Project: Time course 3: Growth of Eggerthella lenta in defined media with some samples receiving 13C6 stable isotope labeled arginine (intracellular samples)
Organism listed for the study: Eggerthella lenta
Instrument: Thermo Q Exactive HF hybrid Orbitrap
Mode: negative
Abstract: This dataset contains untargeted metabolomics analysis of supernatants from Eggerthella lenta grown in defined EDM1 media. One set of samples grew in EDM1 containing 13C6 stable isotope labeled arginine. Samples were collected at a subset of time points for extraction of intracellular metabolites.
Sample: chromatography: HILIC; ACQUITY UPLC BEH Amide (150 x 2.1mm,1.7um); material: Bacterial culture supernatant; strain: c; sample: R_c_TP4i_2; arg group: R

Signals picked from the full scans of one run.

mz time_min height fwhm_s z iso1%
134.0473 5.39 7.7e4 82 - -
187.9076 5.39 3.3e4 14 - -
212.1309 5.39 2.2e4 21 - -
128.0618 5.39 1.4e4 29 - -
117.0425 5.39 1.4e4 48 - -
118.0510 5.40 1.8e5 20 - -
90.9872 5.40 4.6e4 7 - -
145.0256 5.40 3.6e4 4 - -
145.8623 5.40 2.7e4 34 - -
212.0163 5.40 2.0e4 8 - -
135.9452 5.40 1.2e4 13 - -
385.8453 5.42 2.5e4 50 - -
61.9976 5.44 3.2e4 10 - -
112.0517 5.47 1.8e4 7 - -
190.9786 5.48 1.9e4 8 - -
212.1334 5.49 2.3e4 11 - -
189.9073 5.49 1.9e4 16 - -
214.9399 5.49 1.7e4 15 - -
384.8465 5.49 1.6e4 34 - -
148.9703 5.49 1.4e4 25 - -
486.7669 5.50 2.1e4 7 - -
187.8711 5.50 1.7e4 13 - -
130.0510 5.52 1.5e5 4 - -
140.9861 5.52 6.1e4 3 - -
248.0802 5.52 2.8e4 5 - -
192.9109 5.52 2.7e4 42 - -
187.9104 5.52 2.4e4 8 - -
214.0219 5.52 1.8e4 4 - -
214.8245 5.52 1.6e4 14 - -
113.0085 5.52 1.6e4 7 - -
146.9688 5.52 1.6e4 16 - -
146.9069 5.52 1.3e4 20 - -
90.9875 5.53 5.2e4 6 - -
203.1039 5.53 3.3e4 56 - -
187.8151 5.53 3.2e4 10 - -
212.0200 5.53 2.3e4 11 - -
190.8798 5.53 1.8e4 32 - -
189.8114 5.53 1.8e4 16 - -
128.0087 5.53 1.3e4 60 - -
404.8468 5.54 1.6e4 65 - -
194.0459 5.57 2.1e4 7 - -
190.9770 5.57 1.7e4 45 - -
112.9883 5.58 2.1e4 4 - -
189.8661 5.58 1.8e4 5 - -
189.8085 5.58 1.6e4 5 - -
90.9878 5.61 5.7e4 9 - -
91.0003 5.61 1.9e4 21 - -
160.8047 5.61 1.3e4 26 - -
119.0249 5.61 1.3e4 7 - -
146.0282 5.62 3.6e4 32 - -
212.0163 5.62 1.9e4 5 - -
96.9602 5.63 5.5e4 82 - -
175.9814 5.63 1.9e4 19 - -
134.8943 5.63 1.4e4 4 - -
146.9997 5.63 1.2e4 7 - -
104.0176 5.64 3.4e4 4 - -
151.9846 5.64 3.2e4 4 - -
146.9705 5.64 1.8e4 16 - -
124.9841 5.65 5.7e4 8 - -
84.0092 5.67 4.2e4 43 - -
61.9797 5.67 3.7e4 5 - -
254.0744 5.67 3.7e4 5 - -
277.1673 5.71 1.2e5 4 - -
167.8891 5.71 2.0e4 18 - -
197.9633 5.73 4.6e4 162 - -
223.9084 5.73 2.3e4 3 - -
218.8765 5.73 1.7e4 17 - -
91.0302 5.73 1.7e4 12 - -
156.0304 5.73 1.4e4 80 - -
209.8821 5.73 1.2e4 55 - -
111.0201 5.74 1.6e5 12 - -
90.9874 5.74 5.4e4 6 - -
187.8576 5.74 4.0e4 11 - -
189.8541 5.74 1.8e4 6 - -
118.0510 5.75 1.9e5 5 - -
148.0439 5.75 5.0e4 51 - -
187.8511 5.75 1.7e4 30 - -
162.8004 5.75 1.5e4 52 - -
242.0157 5.75 1.2e4 28 - -
187.9074 5.77 2.9e4 6 - -
212.1304 5.77 2.4e4 6 - -
195.9061 5.79 2.4e4 17 - -
482.7902 5.79 1.7e4 24 - -
89.0245 5.81 1.5e5 15 - -
140.9862 5.81 6.8e4 18 - -
159.0857 5.81 3.0e4 20 - -
150.0561 5.81 1.9e4 4 - -
134.8946 5.81 1.6e4 12 - -
117.0558 5.81 1.2e4 28 - -
111.0201 5.82 1.6e5 5 - -
130.0510 5.82 1.5e5 20 - -
116.0718 5.82 1.5e5 82 1 7
187.9099 5.82 3.2e4 4 - -
101.9810 5.82 2.8e4 49 - -
212.1334 5.82 2.2e4 18 - -
240.9111 5.83 7.6e4 112 - -
364.8728 5.83 1.8e4 59 - -
214.8232 5.84 1.2e4 25 - -
94.9809 5.86 1.7e5 5 - -
140.9862 5.86 7.4e4 3 - -
148.0439 5.86 5.0e4 11 - -
114.0561 5.86 2.9e4 105 - -
187.9064 5.86 2.7e4 9 - -
179.9586 5.86 1.8e4 4 - -
230.8823 5.86 1.5e4 52 - -
240.8711 5.86 1.3e4 23 - -
190.8815 5.87 1.6e4 25 - -
187.8536 5.89 1.7e4 9 - -
212.1303 5.92 1.9e4 7 - -
134.8945 5.92 1.5e4 20 - -
90.9883 5.94 5.0e4 12 - -
187.8710 5.94 1.9e4 16 - -
189.9082 5.94 1.8e4 15 - -
113.0086 5.94 1.5e4 14 - -
100.9052 5.94 1.3e4 8 - -
131.0908 5.96 2.5e4 98 - -
146.9687 5.96 1.5e4 4 - -
146.9985 5.96 1.3e4 20 - -
116.9969 5.96 1.2e4 22 - -
91.0200 5.97 5.3e4 12 - -
117.0432 5.97 1.4e4 11 - -
272.8831 5.97 1.4e4 39 - -
187.8728 6.00 1.6e4 5 - -
212.0199 6.02 2.3e4 23 - -
140.9862 6.06 7.6e4 16 - -
91.0004 6.07 2.2e4 25 - -
254.9189 6.07 1.3e4 12 - -
91.0085 6.07 1.2e4 11 - -
187.8150 6.08 3.7e4 10 - -
130.0510 6.09 1.4e5 4 - -
89.0245 6.09 1.4e5 14 - -
386.8417 6.09 1.1e5 115 - -
341.8361 6.09 2.2e4 54 - -
187.8516 6.09 1.9e4 25 - -
188.8617 6.11 7.6e4 32 - -
146.9723 6.11 1.7e4 6 - -
143.8652 6.12 1.7e5 31 - -
165.0751 6.12 1.8e4 7 - -
240.8557 6.12 1.6e4 12 - -
216.8835 6.12 1.3e4 16 - -
375.8450 6.12 1.3e4 34 - -
255.8224 6.13 7.8e4 29 - -
257.8195 6.13 6.6e4 29 - -
187.8575 6.13 5.4e4 7 - -
189.8543 6.13 2.6e4 6 - -
139.8729 6.13 2.4e4 7 - -
160.8065 6.13 2.2e4 4 - -
162.8023 6.13 2.1e4 24 - -
187.8536 6.13 2.1e4 3 - -
259.8164 6.14 2.5e4 10 - -
238.8586 6.14 2.5e4 18 - -
187.8521 6.14 2.3e4 7 - -
177.9032 6.14 1.9e4 33 - -
189.8083 6.14 1.8e4 6 - -
194.9060 6.14 1.6e4 30 - -
214.9386 6.14 1.3e4 23 - -
170.9970 6.15 9.0e4 4 - -
187.9076 6.15 3.7e4 7 - -
160.8790 6.15 2.7e4 7 - -
212.1307 6.15 2.1e4 8 - -
189.9058 6.15 2.1e4 30 - -
132.8958 6.17 1.5e4 35 - -
240.0589 6.18 2.8e4 5 - -
129.9758 6.19 8.6e4 60 - -
148.0438 6.19 5.4e4 38 - -
90.9875 6.19 4.8e4 5 - -
200.0234 6.19 1.8e4 24 - -
118.0510 6.21 1.9e5 7 - -
124.9841 6.21 1.8e5 3 - -
184.0325 6.21 1.3e5 3 - -
279.0577 6.21 8.7e4 3 - -
252.0386 6.21 7.2e4 3 - -
157.0135 6.21 6.9e4 3 - -
306.0767 6.21 5.7e4 3 - -
254.0357 6.21 4.4e4 3 - -
175.9814 6.21 3.6e4 5 - -
129.9945 6.21 3.5e4 3 - -
92.9201 6.21 2.5e4 51 - -
80.9749 6.21 2.5e4 6 - -
235.0298 6.21 2.3e4 3 - -
119.0170 6.21 2.1e4 66 - -
235.9539 6.21 1.2e4 27 - -
335.8625 6.23 1.3e4 10 - -
165.0226 6.24 9.9e4 68 - -
212.0185 6.24 2.0e4 8 - -
112.9883 6.24 1.8e4 4 - -
124.8857 6.24 1.5e4 31 - -
190.8799 6.24 1.4e4 29 - -
132.8395 6.24 1.3e4 21 - -
160.8497 6.25 1.3e4 5 - -
162.8789 6.27 2.5e4 4 - -
219.0777 6.27 2.0e4 4 - -
212.1344 6.27 1.7e4 4 - -
162.8473 6.27 1.6e4 3 - -
140.9862 6.28 7.3e4 10 - -
281.9502 6.29 1.3e4 27 - -
187.8506 6.30 2.1e4 7 - -
187.8576 6.32 5.5e4 5 - -
187.9064 6.32 3.8e4 5 - -
90.9871 6.32 3.8e4 3 - -
162.8764 6.32 3.3e4 6 - -
189.8544 6.32 2.4e4 5 - -
215.0745 6.32 1.8e4 20 - -
113.0079 6.32 1.8e4 7 - -
118.0510 6.33 1.8e5 7 - -
190.8588 6.33 5.9e4 21 - -
186.8977 6.33 3.3e4 21 - -
104.9539 6.33 2.1e4 27 - -
63.9926 6.33 2.0e4 69 - -
180.9732 6.33 1.7e4 39 - -
190.9763 6.33 1.4e4 3 - -
162.8312 6.34 1.7e4 7 - -
241.8992 6.36 1.1e5 21 - -
90.9876 6.36 5.4e4 7 - -
243.8994 6.36 4.9e4 20 - -
61.9793 6.36 4.5e4 8 - -
187.8153 6.36 4.3e4 12 - -
91.0066 6.36 3.9e4 10 - -
398.7949 6.36 2.7e4 34 - -
187.8704 6.36 2.6e4 16 - -
174.9562 6.36 2.5e4 92 - -
273.8914 6.36 2.2e4 31 - -
191.8626 6.36 1.5e4 10 - -
195.9062 6.36 1.4e4 18 - -
214.8221 6.36 1.2e4 14 - -
212.0175 6.37 2.0e4 9 - -
112.9884 6.37 1.9e4 7 - -
112.9639 6.37 1.7e4 7 - -
134.8946 6.37 1.6e4 14 - -
116.9966 6.37 1.3e4 17 - -
132.0303 6.38 1.3e4 7 - -
122.8941 6.39 3.4e4 21 - -
170.8842 6.39 3.1e4 20 - -
336.8915 6.39 1.4e4 33 - -
326.9037 6.40 4.5e4 32 - -
189.8098 6.40 2.8e4 14 - -
187.8532 6.40 2.7e4 13 - -
215.8808 6.40 2.5e4 19 - -
168.8871 6.42 8.8e4 20 - -
182.8967 6.42 7.3e4 66 - -
376.8128 6.42 5.0e4 54 - -
385.8740 6.42 3.8e4 42 - -
330.8074 6.42 3.1e4 77 - -
264.9475 6.42 2.8e4 58 - -
378.8105 6.42 2.3e4 20 - -
131.0350 6.42 2.3e4 12 - -
240.8556 6.42 1.9e4 16 - -
208.9348 6.42 1.5e4 23 - -
218.9637 6.42 1.4e4 30 - -
191.9284 6.42 1.3e4 6 - -
146.9989 6.42 1.3e4 12 - -
264.8820 6.42 1.2e4 16 - -
130.0510 6.43 1.5e5 14 - -
212.8850 6.43 5.8e4 21 - -
162.8312 6.43 2.0e4 7 - -
91.0004 6.43 1.9e4 12 - -
142.9818 6.43 1.9e4 27 - -
394.8912 6.43 1.3e4 30 - -
140.9862 6.44 7.1e4 21 - -
98.9069 6.44 3.5e4 133 - -
248.8874 6.44 3.2e4 54 - -
121.9441 6.45 2.8e4 50 - -
139.8729 6.45 2.5e4 21 - -
212.1328 6.45 2.1e4 14 - -
113.0077 6.45 1.8e4 13 - -
146.9716 6.45 1.3e4 10 - -
159.8787 6.45 1.3e4 14 - -
190.9780 6.45 1.3e4 20 - -
128.8781 6.46 1.1e5 50 - -
258.9161 6.46 9.8e4 89 - -
408.8236 6.46 5.0e4 53 - -
187.9092 6.46 4.8e4 16 - -
117.0387 6.46 2.9e4 104 - -
168.8756 6.46 2.2e4 36 - -
472.8344 6.46 1.9e4 39 - -
117.0430 6.46 1.5e4 20 - -
164.0354 6.46 1.3e4 52 - -
340.8360 6.48 5.0e4 115 - -
173.0044 6.48 3.7e4 45 - -
162.8026 6.48 3.6e4 15 - -
174.8650 6.48 3.4e4 21 - -
331.9330 6.48 3.0e4 39 - -
162.8465 6.48 2.0e4 10 - -
160.8524 6.48 2.0e4 7 - -
462.8057 6.48 1.8e4 19 - -
112.9645 6.48 1.5e4 6 - -
271.9217 6.48 1.4e4 11 - -
327.8595 6.49 3.0e4 20 - -
289.8859 6.49 2.1e4 12 - -
168.9811 6.49 1.8e4 29 - -
122.9756 6.50 2.6e4 19 - -
175.0014 6.50 1.5e4 16 - -
85.0044 6.50 1.3e4 33 - -
136.9099 6.51 1.0e5 97 - -
91.0199 6.51 5.2e4 12 - -
61.9974 6.51 4.2e4 4 - -
321.9039 6.51 3.7e4 21 - -
196.8944 6.51 2.5e4 51 - -
91.0072 6.51 1.9e4 6 - -
409.8243 6.51 1.3e4 4 - -
335.8914 6.53 8.7e4 41 - -
102.9569 6.53 5.4e4 35 - -
189.9068 6.53 2.9e4 19 - -
178.9043 6.53 1.9e4 17 - -
130.8752 6.53 1.6e4 21 - -
212.0165 6.53 1.6e4 3 - -
325.8626 6.54 7.8e4 21 1 18
138.9069 6.54 3.5e4 54 - -
316.8748 6.54 3.0e4 30 - -
164.9571 6.54 1.5e4 15 - -
138.8602 6.55 4.7e4 93 - -
323.9009 6.55 1.4e4 12 - -
168.8364 6.55 1.3e4 18 - -
357.8810 6.56 3.5e4 18 - -
238.8585 6.56 2.6e4 21 - -
162.8005 6.57 1.2e5 4 - -
90.9877 6.57 6.3e4 16 - -
160.8500 6.57 6.1e4 5 - -
195.7982 6.58 1.8e5 11 - -
160.8342 6.58 5.9e4 3 - -
183.8346 6.58 3.8e4 3 - -
131.0714 6.58 3.2e4 7 - -
88.0405 6.58 3.1e4 81 - -
159.8453 6.59 1.1e5 4 - -
317.8305 6.60 2.0e5 9 - -
63.9560 6.60 1.8e5 6 - -
64.4553 6.60 1.6e5 7 - -
63.9571 6.60 1.3e5 7 - -
220.8533 6.60 9.7e4 7 - -
254.8267 6.60 5.4e4 6 - -
217.8502 6.60 5.3e4 8 - -
319.8273 6.60 4.5e4 6 - -
78.9591 6.60 4.1e4 3 - -
295.8738 6.60 4.0e4 3 - -
64.4563 6.61 1.2e5 6 - -
223.8396 6.61 1.0e5 6 - -
191.8166 6.61 7.9e4 4 - -
87.9727 6.61 6.3e4 3 - -
208.9347 6.61 5.8e4 3 - -
220.8454 6.61 5.6e4 7 - -
265.8866 6.61 5.3e4 4 - -
64.9546 6.61 4.9e4 7 - -
64.9555 6.61 4.6e4 4 - -
333.7995 6.61 4.0e4 3 - -
164.8757 6.61 3.9e4 5 - -
75.0088 6.61 3.7e4 17 - -
221.9030 6.62 1.2e5 7 - -
222.8504 6.62 7.9e4 5 - -
180.8596 6.62 6.6e4 3 - -
218.9408 6.62 5.9e4 4 - -
212.0802 6.62 1.9e4 5 - -
255.8997 6.64 1.4e5 6 - -
215.8769 6.64 1.2e5 3 - -
158.8629 6.64 1.1e5 4 - -
142.9728 6.64 1.0e5 4 - -
70.9461 6.64 9.5e4 6 - -
159.8606 6.64 5.4e4 5 - -
196.8772 6.64 4.9e4 7 - -
89.9697 6.64 3.9e4 4 - -
234.8510 6.65 2.0e5 5 - -
259.8226 6.65 1.4e5 6 - -
184.8767 6.65 6.0e4 6 - -
207.8429 6.65 5.4e4 6 - -
259.7409 6.65 4.9e4 6 - -
199.7941 6.66 1.7e5 7 - -
198.5941 6.66 7.5e4 9 - -
162.7999 6.66 6.9e4 4 - -
195.0418 6.66 6.7e4 7 - -
129.0193 6.66 5.4e4 16 - -
287.8114 6.66 5.0e4 10 - -
102.0197 6.66 2.0e5 22 - -
285.8143 6.66 1.8e5 8 - -
170.8482 6.66 1.5e5 7 - -
257.7455 6.66 1.4e5 7 - -
178.8339 6.66 1.1e5 7 - -
156.0667 6.66 8.4e4 3 - -
73.0295 6.66 8.3e4 9 - -
132.9463 6.66 7.3e4 9 - -
176.0388 6.66 7.1e4 10 - -
72.9432 6.66 6.9e4 9 - -
197.0268 6.66 6.1e4 9 - -
199.8602 6.67 1.9e5 3 - -
283.8174 6.67 1.8e5 8 - -
177.8368 6.67 1.1e5 5 - -
199.7871 6.67 5.9e4 3 - -
99.0088 6.67 5.5e4 12 - -
88.0041 6.67 5.2e4 8 - -
183.8346 6.69 7.8e4 7 - -
181.8376 6.70 2.0e5 8 - -
166.8362 6.70 1.7e5 6 - -
138.8816 6.70 8.8e4 8 - -
96.9222 6.70 5.8e4 5 - -
152.8837 6.70 4.4e4 4 - -
150.8867 6.70 4.2e4 3 - -
228.0701 6.70 2.5e4 13 - -
111.0201 6.71 1.6e5 68 - -
206.8400 6.71 1.0e5 7 - -
168.8322 6.71 7.9e4 11 - -
177.8451 6.71 4.5e4 6 - -
134.8980 6.71 4.5e4 7 - -
